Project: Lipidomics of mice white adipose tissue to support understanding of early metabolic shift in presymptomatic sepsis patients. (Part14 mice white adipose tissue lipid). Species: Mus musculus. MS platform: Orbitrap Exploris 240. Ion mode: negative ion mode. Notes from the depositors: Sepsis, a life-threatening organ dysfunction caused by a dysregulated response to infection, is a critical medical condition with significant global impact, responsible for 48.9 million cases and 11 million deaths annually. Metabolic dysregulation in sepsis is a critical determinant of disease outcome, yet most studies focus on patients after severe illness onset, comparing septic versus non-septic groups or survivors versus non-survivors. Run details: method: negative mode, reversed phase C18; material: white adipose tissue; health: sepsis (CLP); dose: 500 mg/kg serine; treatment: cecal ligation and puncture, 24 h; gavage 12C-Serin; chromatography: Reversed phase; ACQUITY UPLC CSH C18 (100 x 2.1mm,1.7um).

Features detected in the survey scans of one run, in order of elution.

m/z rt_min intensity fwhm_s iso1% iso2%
257.819 4.40 1.6e5 38 - -
640.215 4.40 1.4e5 4 32 91
930.059 4.40 1.1e5 7 61 56
803.105 4.41 2.4e5 6 81 61
938.089 4.41 1.2e5 7 - -
299.866 4.41 9.0e4 33 - -
915.009 4.42 7.2e5 7 - -
905.113 4.42 5.3e5 7 67 -
905.978 4.42 3.7e5 7 - -
907.975 4.42 2.4e5 7 65 35
940.089 4.42 1.1e5 7 69 51
903.980 4.43 2.7e5 7 70 -
908.111 4.43 1.7e5 7 49 -
204.974 4.43 1.0e5 35 - -
850.037 4.44 6.4e5 6 71 86
831.113 4.44 3.8e5 9 72 59
875.142 4.44 2.6e5 9 82 -
809.038 4.44 1.6e5 8 - -
888.011 4.44 1.4e5 5 52 57
886.013 4.44 1.0e5 11 63 -
860.066 4.45 4.4e5 9 70 63
818.066 4.45 3.7e5 7 72 78
799.140 4.45 2.3e5 11 - -
828.095 4.45 1.5e5 9 69 45
203.087 4.46 2.0e5 8 - -
593.122 4.46 1.8e5 7 - -
639.128 4.46 1.5e5 5 63 44
801.047 4.46 9.5e4 5 74 78
202.079 4.47 7.0e5 7 11 -
788.074 4.47 6.3e5 5 56 72
727.101 4.47 5.8e5 5 62 62
780.045 4.47 3.6e5 5 52 58
824.003 4.47 3.2e5 5 52 58
761.996 4.47 2.6e5 5 67 -
798.097 4.47 2.2e5 4 76 47
778.049 4.47 2.0e5 4 75 -
813.975 4.47 2.0e5 5 59 106
786.998 4.47 1.6e5 5 78 87
594.123 4.47 1.5e5 5 37 -
772.026 4.47 1.4e5 5 58 -
